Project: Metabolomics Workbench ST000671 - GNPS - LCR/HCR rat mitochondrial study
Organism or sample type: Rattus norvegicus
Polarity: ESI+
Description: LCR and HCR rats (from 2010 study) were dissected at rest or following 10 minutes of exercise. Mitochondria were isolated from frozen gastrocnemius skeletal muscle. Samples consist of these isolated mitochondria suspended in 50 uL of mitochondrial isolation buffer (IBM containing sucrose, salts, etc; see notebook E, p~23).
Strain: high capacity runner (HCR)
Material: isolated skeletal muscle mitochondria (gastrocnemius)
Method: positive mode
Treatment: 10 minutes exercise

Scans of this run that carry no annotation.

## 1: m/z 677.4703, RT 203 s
other peaks (0-10%)	88.1196,121.0664,133.0823,149.0963,177.1113,219.1232,233.1881,247.2023,255.1548,275.2364,277.2171,321.2426,558.1462,603.4174,647.4749,664.4500
main peaks (10-100%)	617.1833,677.4705

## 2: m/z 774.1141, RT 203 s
main peaks (10-100%)	59.0650,102.1278

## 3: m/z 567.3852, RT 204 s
other peaks (0-10%)	57.0724,121.0661,133.0950,159.0699,233.1911,233.2008,275.2032,277.2161
main peaks (10-100%)	567.3824

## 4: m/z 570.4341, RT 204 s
other peaks (0-10%)	103.0394,121.0645,133.0785,147.0717,147.0835,165.0920,183.0955,183.1085,223.0999,267.1154,271.1431,311.1479,535.4078,553.3979
main peaks (10-100%)	329.1609,423.2759,441.2819,570.4354

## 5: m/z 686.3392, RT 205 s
main peaks (10-100%)	431.0794,515.3557

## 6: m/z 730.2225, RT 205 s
main peaks (10-100%)	59.0612,133.0844

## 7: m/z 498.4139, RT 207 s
other peaks (0-10%)	57.0718,89.0596,121.0606,121.0711,133.0883,165.0873,209.1230,263.2047,327.2161,383.2736,383.2843
main peaks (10-100%)	271.1516,369.2593,372.9680,481.3897,498.4165

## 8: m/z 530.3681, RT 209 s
other peaks (0-10%)	57.0725,87.0414,121.0636,133.0696,191.1055,409.7340
main peaks (10-100%)	233.1864,530.3711

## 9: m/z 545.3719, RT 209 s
other peaks (0-10%)	57.0713,87.0434,121.0655,277.2061,360.2099,527.8651
main peaks (10-100%)	480.8040,545.3738

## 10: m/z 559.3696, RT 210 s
other peaks (0-10%)	57.0719,103.0371,121.0643,133.0865,147.0787,161.0902,165.0900,233.1885,235.1319,275.2382,277.2180,321.2526,430.3194,457.2116,494.7986,550.9047,557.5801
main peaks (10-100%)	559.3707

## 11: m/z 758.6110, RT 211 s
other peaks (0-10%)	88.1122,132.1372,133.0891
main peaks (10-100%)	758.6047

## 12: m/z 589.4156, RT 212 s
other peaks (0-10%)	57.0712,121.0619,131.0673,133.0780,133.0857,147.0646,221.1181,233.1851,277.2170,303.2296
main peaks (10-100%)	589.4144
